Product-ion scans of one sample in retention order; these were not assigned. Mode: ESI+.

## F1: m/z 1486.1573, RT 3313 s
ions = [(718.623, 0.860), (719.610, 0.085), (732.646, 0.122), (742.610, 0.083), (743.585, 0.051), (744.642, 0.083), (766.662, 0.050), (767.694, 0.083), (768.628, 1.000), (769.658, 0.045), (782.656, 0.146), (901.702, 0.065), (951.675, 0.079), (1427.189, 0.058)]

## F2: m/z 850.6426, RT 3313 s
ions = [(184.073, 1.000), (185.078, 0.145), (186.077, 0.061), (222.014, 0.055), (300.011, 0.041), (367.014, 0.023), (434.430, 0.022), (478.326, 0.032), (589.517, 0.023), (651.528, 0.056), (667.409, 0.043), (671.576, 0.029), (699.601, 0.022), (826.663, 0.026)]

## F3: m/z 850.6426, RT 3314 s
ions = [(184.032, 0.277), (464.547, 0.086), (478.367, 0.174), (551.638, 0.245), (552.590, 0.123), (577.626, 0.302), (578.738, 0.099), (651.614, 1.000), (665.598, 0.130), (749.657, 0.137), (763.612, 0.084), (768.756, 0.247), (791.552, 0.129), (792.744, 0.270)]

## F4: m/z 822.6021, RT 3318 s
ions = [(184.003, 1.000), (185.111, 0.030), (186.003, 0.021), (566.391, 0.047), (637.717, 0.078), (639.514, 0.297), (740.751, 0.049), (763.497, 0.189), (764.532, 0.026), (804.471, 0.031)]

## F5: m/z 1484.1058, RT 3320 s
ions = [(716.729, 0.390), (718.677, 0.534), (740.712, 0.245), (742.759, 1.000), (764.760, 0.364), (766.793, 0.674), (768.774, 0.550), (776.271, 0.191), (782.722, 0.514), (792.597, 0.146), (905.883, 0.151), (947.895, 0.146), (951.794, 0.190), (1425.223, 0.168)]

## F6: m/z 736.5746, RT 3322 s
ions = [(125.000, 0.025), (184.073, 1.000), (185.077, 0.261), (186.078, 0.104)]

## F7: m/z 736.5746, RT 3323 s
ions = [(184.004, 1.000), (184.992, 0.280), (185.994, 0.101)]

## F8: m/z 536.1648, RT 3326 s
ions = [(147.066, 0.138), (149.045, 0.469), (167.056, 0.057), (221.085, 0.138), (223.064, 0.099), (239.095, 0.039), (281.052, 1.000), (299.062, 0.672), (326.966, 0.129), (341.018, 0.151), (344.977, 0.156), (359.029, 0.108), (415.037, 0.502), (503.110, 0.031)]

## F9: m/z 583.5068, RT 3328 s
ions = [(201.035, 0.070), (203.077, 0.072), (261.179, 0.057), (267.226, 0.064), (269.208, 0.221), (271.176, 0.068), (277.204, 0.080), (279.209, 1.000), (285.189, 0.173), (287.182, 0.071), (491.502, 0.182), (509.604, 0.058), (527.469, 0.113), (565.531, 0.296)]

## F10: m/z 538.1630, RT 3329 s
ions = [(147.066, 0.235), (149.045, 0.739), (151.042, 0.225), (221.084, 0.161), (281.051, 0.832), (282.052, 0.368), (283.049, 1.000), (299.062, 0.576), (300.062, 0.281), (301.059, 0.680), (343.016, 0.181), (346.974, 0.222), (361.027, 0.148), (417.035, 0.847)]

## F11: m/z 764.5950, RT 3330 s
ions = [(125.000, 0.039), (184.074, 1.000), (185.077, 0.418), (186.078, 0.427), (187.081, 0.090)]

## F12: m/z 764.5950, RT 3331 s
ions = [(184.022, 1.000), (185.010, 0.513), (186.009, 0.480), (187.023, 0.108), (188.087, 0.021), (705.648, 0.104)]

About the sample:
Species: Homo sapiens
MS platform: LTQ Orbitrap Velos
Study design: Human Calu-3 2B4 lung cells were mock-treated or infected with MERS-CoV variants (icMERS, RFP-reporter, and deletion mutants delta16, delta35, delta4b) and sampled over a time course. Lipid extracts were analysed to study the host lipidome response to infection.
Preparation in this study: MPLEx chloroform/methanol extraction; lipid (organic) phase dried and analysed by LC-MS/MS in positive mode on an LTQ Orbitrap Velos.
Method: lipidomics, positive mode
Time: 18 hours
Treatment: MERS-CoV delta16 mutant infection
Material: Calu-3 2B4 cells
Study: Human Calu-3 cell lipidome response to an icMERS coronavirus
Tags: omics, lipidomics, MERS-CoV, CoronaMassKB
